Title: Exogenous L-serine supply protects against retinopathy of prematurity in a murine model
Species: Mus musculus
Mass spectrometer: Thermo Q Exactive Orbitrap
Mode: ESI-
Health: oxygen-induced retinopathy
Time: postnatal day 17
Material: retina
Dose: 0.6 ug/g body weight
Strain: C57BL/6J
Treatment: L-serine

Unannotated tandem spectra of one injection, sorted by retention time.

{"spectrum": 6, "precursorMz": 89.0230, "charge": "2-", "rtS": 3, "msms": [
  {"mz": 57.6720, "intensity": 4.62},
  {"mz": 59.0125, "intensity": 6.84},
  {"mz": 62.1844, "intensity": 6.31},
  {"mz": 62.2424, "intensity": 6.84},
  {"mz": 68.1990, "intensity": 4.82},
  {"mz": 69.9182, "intensity": 9.47},
  {"mz": 78.3848, "intensity": 8.00},
  {"mz": 84.7190, "intensity": 7.93},
  {"mz": 89.0231, "intensity": 100.00},
  {"mz": 98.0649, "intensity": 5.95},
  {"mz": 100.6786, "intensity": 6.18},
  {"mz": 100.6853, "intensity": 5.44},
  {"mz": 102.8762, "intensity": 4.68}
]}

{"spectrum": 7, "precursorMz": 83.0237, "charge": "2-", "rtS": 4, "msms": [
  {"mz": 51.1689, "intensity": 3.51},
  {"mz": 58.9472, "intensity": 3.45},
  {"mz": 62.5901, "intensity": 6.30},
  {"mz": 63.6928, "intensity": 3.91},
  {"mz": 68.4099, "intensity": 4.52},
  {"mz": 68.9424, "intensity": 3.18},
  {"mz": 69.9196, "intensity": 4.35},
  {"mz": 78.3577, "intensity": 3.78},
  {"mz": 78.3903, "intensity": 6.32},
  {"mz": 78.7878, "intensity": 3.25},
  {"mz": 80.7115, "intensity": 3.33},
  {"mz": 83.0237, "intensity": 100.00},
  {"mz": 84.7162, "intensity": 5.27},
  {"mz": 86.6295, "intensity": 5.19},
  {"mz": 88.4939, "intensity": 5.77},
  {"mz": 90.9979, "intensity": 3.50}
]}

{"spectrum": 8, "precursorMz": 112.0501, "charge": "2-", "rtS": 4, "msms": [
  {"mz": 51.2190, "intensity": 2.00},
  {"mz": 55.5005, "intensity": 1.64},
  {"mz": 57.8994, "intensity": 1.56},
  {"mz": 61.3826, "intensity": 1.94},
  {"mz": 62.1206, "intensity": 1.59},
  {"mz": 62.2414, "intensity": 2.00},
  {"mz": 63.0003, "intensity": 2.51},
  {"mz": 78.3840, "intensity": 2.09},
  {"mz": 78.3882, "intensity": 1.89},
  {"mz": 79.6494, "intensity": 1.63},
  {"mz": 82.1578, "intensity": 1.75},
  {"mz": 84.7191, "intensity": 2.37},
  {"mz": 88.4911, "intensity": 2.52},
  {"mz": 100.6806, "intensity": 2.18},
  {"mz": 112.0502, "intensity": 100.00}
]}

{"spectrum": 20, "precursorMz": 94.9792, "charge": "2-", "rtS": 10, "msms": [
  {"mz": 76.9687, "intensity": 87.60},
  {"mz": 94.9793, "intensity": 100.00}
]}

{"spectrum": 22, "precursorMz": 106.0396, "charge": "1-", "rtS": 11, "msms": [
  {"mz": 64.0181, "intensity": 12.60},
  {"mz": 65.0134, "intensity": 21.42},
  {"mz": 69.9180, "intensity": 5.96},
  {"mz": 106.0397, "intensity": 100.00}
]}

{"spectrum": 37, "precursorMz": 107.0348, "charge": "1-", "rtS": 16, "msms": [
  {"mz": 64.0055, "intensity": 3.37},
  {"mz": 65.0132, "intensity": 100.00},
  {"mz": 66.0086, "intensity": 13.76},
  {"mz": 69.0636, "intensity": 3.12},
  {"mz": 69.9171, "intensity": 4.99},
  {"mz": 107.0351, "intensity": 85.94}
]}

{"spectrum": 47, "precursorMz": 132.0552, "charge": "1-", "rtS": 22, "msms": [
  {"mz": 65.0133, "intensity": 26.07},
  {"mz": 67.0289, "intensity": 94.09},
  {"mz": 69.9165, "intensity": 22.30},
  {"mz": 81.0444, "intensity": 20.65},
  {"mz": 91.0290, "intensity": 84.13},
  {"mz": 105.0443, "intensity": 36.13},
  {"mz": 132.0552, "intensity": 100.00}
]}

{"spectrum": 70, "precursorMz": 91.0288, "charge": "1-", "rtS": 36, "msms": [
  {"mz": 50.0024, "intensity": 41.50},
  {"mz": 61.9137, "intensity": 12.16},
  {"mz": 61.9838, "intensity": 10.65},
  {"mz": 69.9189, "intensity": 14.45},
  {"mz": 74.9894, "intensity": 9.97},
  {"mz": 82.9695, "intensity": 9.05},
  {"mz": 89.1174, "intensity": 9.41},
  {"mz": 91.0288, "intensity": 100.00}
]}

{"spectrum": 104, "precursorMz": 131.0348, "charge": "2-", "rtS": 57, "msms": [
  {"mz": 56.6529, "intensity": 7.56},
  {"mz": 60.3392, "intensity": 9.02},
  {"mz": 60.4694, "intensity": 10.11},
  {"mz": 62.0020, "intensity": 8.37},
  {"mz": 64.0416, "intensity": 8.91},
  {"mz": 65.0131, "intensity": 31.86},
  {"mz": 69.9178, "intensity": 9.97},
  {"mz": 73.8709, "intensity": 7.76},
  {"mz": 78.3894, "intensity": 11.66},
  {"mz": 84.7190, "intensity": 9.90},
  {"mz": 85.7275, "intensity": 8.17},
  {"mz": 89.0133, "intensity": 66.02},
  {"mz": 90.0086, "intensity": 9.45},
  {"mz": 98.3512, "intensity": 8.48},
  {"mz": 108.8589, "intensity": 8.38},
  {"mz": 115.5235, "intensity": 7.78},
  {"mz": 131.0348, "intensity": 100.00},
  {"mz": 138.6316, "intensity": 8.50}
]}

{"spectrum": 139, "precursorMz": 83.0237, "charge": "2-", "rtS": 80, "msms": [
  {"mz": 57.2421, "intensity": 3.49},
  {"mz": 59.4476, "intensity": 3.85},
  {"mz": 62.0742, "intensity": 3.12},
  {"mz": 62.1206, "intensity": 4.03},
  {"mz": 62.2414, "intensity": 5.42},
  {"mz": 62.7541, "intensity": 3.98},
  {"mz": 69.9215, "intensity": 4.95},
  {"mz": 74.2895, "intensity": 3.58},
  {"mz": 78.3858, "intensity": 5.09},
  {"mz": 83.0237, "intensity": 100.00},
  {"mz": 84.7153, "intensity": 4.92},
  {"mz": 88.4914, "intensity": 4.32}
]}

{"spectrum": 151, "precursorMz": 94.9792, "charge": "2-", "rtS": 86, "msms": [
  {"mz": 76.9687, "intensity": 84.77},
  {"mz": 94.9793, "intensity": 100.00}
]}

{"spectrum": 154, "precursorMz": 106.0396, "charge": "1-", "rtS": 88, "msms": [
  {"mz": 59.0717, "intensity": 1.11},
  {"mz": 61.9144, "intensity": 1.11},
  {"mz": 64.0180, "intensity": 18.77},
  {"mz": 65.0132, "intensity": 22.12},
  {"mz": 69.8943, "intensity": 1.10},
  {"mz": 106.0397, "intensity": 100.00}
]}

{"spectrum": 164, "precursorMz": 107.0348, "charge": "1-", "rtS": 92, "msms": [
  {"mz": 64.0054, "intensity": 3.42},
  {"mz": 65.0132, "intensity": 100.00},
  {"mz": 66.0084, "intensity": 10.48},
  {"mz": 107.0351, "intensity": 72.46}
]}

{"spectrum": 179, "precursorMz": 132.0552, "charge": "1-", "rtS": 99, "msms": [
  {"mz": 65.0131, "intensity": 18.99},
  {"mz": 67.0288, "intensity": 75.63},
  {"mz": 69.9176, "intensity": 17.47},
  {"mz": 81.0443, "intensity": 12.36},
  {"mz": 91.0288, "intensity": 60.35},
  {"mz": 105.0444, "intensity": 35.03},
  {"mz": 132.0555, "intensity": 100.00}
]}

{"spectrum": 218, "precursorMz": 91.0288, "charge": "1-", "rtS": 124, "msms": [
  {"mz": 50.0023, "intensity": 38.23},
  {"mz": 61.9146, "intensity": 9.53},
  {"mz": 69.9197, "intensity": 8.36},
  {"mz": 74.9895, "intensity": 7.16},
  {"mz": 82.0575, "intensity": 7.15},
  {"mz": 88.8866, "intensity": 7.89},
  {"mz": 91.0289, "intensity": 100.00}
]}

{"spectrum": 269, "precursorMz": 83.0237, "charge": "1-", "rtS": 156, "msms": [
  {"mz": 52.6686, "intensity": 3.46},
  {"mz": 59.8272, "intensity": 4.04},
  {"mz": 60.7266, "intensity": 4.22},
  {"mz": 62.2414, "intensity": 7.39},
  {"mz": 63.8322, "intensity": 5.67},
  {"mz": 64.1144, "intensity": 3.81},
  {"mz": 64.9686, "intensity": 5.03},
  {"mz": 78.3855, "intensity": 7.38},
  {"mz": 83.0238, "intensity": 100.00}
]}

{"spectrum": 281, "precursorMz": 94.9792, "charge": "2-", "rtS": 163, "msms": [
  {"mz": 76.9687, "intensity": 88.87},
  {"mz": 94.9793, "intensity": 100.00}
]}

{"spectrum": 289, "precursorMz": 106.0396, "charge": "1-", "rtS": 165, "msms": [
  {"mz": 64.0179, "intensity": 21.92},
  {"mz": 65.0132, "intensity": 24.28},
  {"mz": 69.9202, "intensity": 2.38},
  {"mz": 82.1037, "intensity": 1.21},
  {"mz": 87.0728, "intensity": 1.61},
  {"mz": 106.0397, "intensity": 100.00}
]}

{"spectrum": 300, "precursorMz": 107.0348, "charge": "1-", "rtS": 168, "msms": [
  {"mz": 65.0132, "intensity": 100.00},
  {"mz": 66.0084, "intensity": 10.18},
  {"mz": 107.0351, "intensity": 77.34}
]}

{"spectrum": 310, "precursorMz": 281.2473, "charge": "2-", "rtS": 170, "msms": [
  {"mz": 53.2423, "intensity": 0.87},
  {"mz": 56.6336, "intensity": 1.14},
  {"mz": 62.2408, "intensity": 1.26},
  {"mz": 69.8929, "intensity": 0.83},
  {"mz": 69.9195, "intensity": 1.22},
  {"mz": 78.3857, "intensity": 1.83},
  {"mz": 82.5677, "intensity": 1.09},
  {"mz": 84.7152, "intensity": 1.31},
  {"mz": 84.8972, "intensity": 0.88},
  {"mz": 88.4888, "intensity": 1.22},
  {"mz": 109.7577, "intensity": 0.83},
  {"mz": 115.5792, "intensity": 1.16},
  {"mz": 157.2304, "intensity": 1.03},
  {"mz": 183.7566, "intensity": 0.91},
  {"mz": 212.6548, "intensity": 5.45},
  {"mz": 265.4768, "intensity": 0.82},
  {"mz": 281.2475, "intensity": 100.00}
]}

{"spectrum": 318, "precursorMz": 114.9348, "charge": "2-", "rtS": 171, "msms": [
  {"mz": 51.4212, "intensity": 2.49},
  {"mz": 56.4199, "intensity": 2.80},
  {"mz": 61.9144, "intensity": 3.72},
  {"mz": 62.2413, "intensity": 3.71},
  {"mz": 68.4074, "intensity": 2.45},
  {"mz": 69.9159, "intensity": 3.16},
  {"mz": 78.3817, "intensity": 3.02},
  {"mz": 78.3865, "intensity": 3.49},
  {"mz": 82.3646, "intensity": 2.51},
  {"mz": 84.5542, "intensity": 3.30},
  {"mz": 84.7151, "intensity": 5.34},
  {"mz": 100.6804, "intensity": 3.19},
  {"mz": 114.9349, "intensity": 100.00},
  {"mz": 118.0854, "intensity": 2.63}
]}

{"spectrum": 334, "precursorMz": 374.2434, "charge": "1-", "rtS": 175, "msms": [
  {"mz": 51.9319, "intensity": 1.62},
  {"mz": 67.9457, "intensity": 1.50},
  {"mz": 69.9186, "intensity": 1.60},
  {"mz": 82.9811, "intensity": 1.46},
  {"mz": 84.8842, "intensity": 1.37},
  {"mz": 137.0202, "intensity": 1.38},
  {"mz": 187.2267, "intensity": 1.59},
  {"mz": 232.1084, "intensity": 4.84},
  {"mz": 273.0033, "intensity": 1.50},
  {"mz": 374.2440, "intensity": 100.00}
]}

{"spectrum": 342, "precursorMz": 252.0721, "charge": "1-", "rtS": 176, "msms": [
  {"mz": 79.9560, "intensity": 100.00},
  {"mz": 188.1103, "intensity": 13.49},
  {"mz": 252.0723, "intensity": 71.58}
]}

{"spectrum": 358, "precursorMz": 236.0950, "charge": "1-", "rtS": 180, "msms": [
  {"mz": 63.9611, "intensity": 38.56},
  {"mz": 79.9561, "intensity": 100.00},
  {"mz": 116.0524, "intensity": 12.94},
  {"mz": 126.1279, "intensity": 6.84},
  {"mz": 148.0518, "intensity": 23.91},
  {"mz": 149.0965, "intensity": 4.34},
  {"mz": 170.1180, "intensity": 3.74},
  {"mz": 172.1327, "intensity": 20.63},
  {"mz": 176.0831, "intensity": 4.72},
  {"mz": 177.0911, "intensity": 30.11},
  {"mz": 188.1105, "intensity": 9.92},
  {"mz": 192.1143, "intensity": 25.88},
  {"mz": 214.8323, "intensity": 6.39},
  {"mz": 218.0944, "intensity": 7.30}
]}

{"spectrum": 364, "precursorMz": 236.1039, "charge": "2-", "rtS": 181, "msms": [
  {"mz": 63.9612, "intensity": 100.00},
  {"mz": 79.9561, "intensity": 40.87},
  {"mz": 116.0526, "intensity": 30.49},
  {"mz": 148.0518, "intensity": 13.01},
  {"mz": 172.1334, "intensity": 10.09},
  {"mz": 177.0909, "intensity": 12.41},
  {"mz": 188.1103, "intensity": 28.27},
  {"mz": 192.1148, "intensity": 10.41},
  {"mz": 213.8054, "intensity": 3.84},
  {"mz": 218.0933, "intensity": 4.91},
  {"mz": 236.1039, "intensity": 98.68}
]}

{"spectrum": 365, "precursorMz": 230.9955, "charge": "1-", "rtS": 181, "msms": [
  {"mz": 69.9181, "intensity": 3.54},
  {"mz": 92.0255, "intensity": 4.92},
  {"mz": 95.0128, "intensity": 4.08},
  {"mz": 108.0205, "intensity": 4.97},
  {"mz": 136.0156, "intensity": 8.98},
  {"mz": 151.0388, "intensity": 100.00},
  {"mz": 215.2514, "intensity": 9.43},
  {"mz": 230.9966, "intensity": 24.43}
]}

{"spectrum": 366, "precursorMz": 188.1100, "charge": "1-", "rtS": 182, "msms": [
  {"mz": 60.9740, "intensity": 1.56},
  {"mz": 62.9999, "intensity": 0.64},
  {"mz": 69.8912, "intensity": 0.56},
  {"mz": 100.0754, "intensity": 0.64},
  {"mz": 126.1276, "intensity": 8.41},
  {"mz": 134.0430, "intensity": 0.77},
  {"mz": 160.1152, "intensity": 7.01},
  {"mz": 170.1177, "intensity": 5.17},
  {"mz": 188.1103, "intensity": 100.00}
]}

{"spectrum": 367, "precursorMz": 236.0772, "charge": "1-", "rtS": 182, "msms": [
  {"mz": 63.9611, "intensity": 100.00},
  {"mz": 79.9561, "intensity": 28.10},
  {"mz": 116.0525, "intensity": 29.47},
  {"mz": 148.0517, "intensity": 8.65},
  {"mz": 172.1327, "intensity": 5.54},
  {"mz": 177.0907, "intensity": 9.25},
  {"mz": 188.1105, "intensity": 24.28},
  {"mz": 192.1145, "intensity": 8.59},
  {"mz": 218.0929, "intensity": 3.23}
]}

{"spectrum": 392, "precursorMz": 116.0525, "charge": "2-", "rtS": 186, "msms": [
  {"mz": 57.9744, "intensity": 41.94},
  {"mz": 59.3218, "intensity": 7.91},
  {"mz": 59.9900, "intensity": 7.18},
  {"mz": 62.1179, "intensity": 7.59},
  {"mz": 62.2408, "intensity": 10.60},
  {"mz": 63.2759, "intensity": 8.47},
  {"mz": 63.8326, "intensity": 10.56},
  {"mz": 69.9201, "intensity": 10.22},
  {"mz": 78.3868, "intensity": 10.66},
  {"mz": 83.8184, "intensity": 9.93},
  {"mz": 84.7155, "intensity": 8.01},
  {"mz": 88.4904, "intensity": 11.41},
  {"mz": 89.0133, "intensity": 16.38},
  {"mz": 90.5377, "intensity": 7.45},
  {"mz": 101.2117, "intensity": 7.52},
  {"mz": 104.4098, "intensity": 7.31},
  {"mz": 116.0525, "intensity": 100.00},
  {"mz": 134.0453, "intensity": 9.20}
]}

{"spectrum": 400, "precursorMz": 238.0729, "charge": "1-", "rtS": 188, "msms": [
  {"mz": 62.9985, "intensity": 3.51},
  {"mz": 63.9611, "intensity": 100.00},
  {"mz": 65.9569, "intensity": 84.28},
  {"mz": 69.9193, "intensity": 4.14},
  {"mz": 116.0525, "intensity": 26.93},
  {"mz": 118.0484, "intensity": 25.05},
  {"mz": 134.0477, "intensity": 4.84},
  {"mz": 155.0485, "intensity": 3.33},
  {"mz": 188.1101, "intensity": 25.78},
  {"mz": 190.1056, "intensity": 20.46},
  {"mz": 213.7787, "intensity": 3.87},
  {"mz": 222.9347, "intensity": 3.03},
  {"mz": 222.9884, "intensity": 3.05}
]}
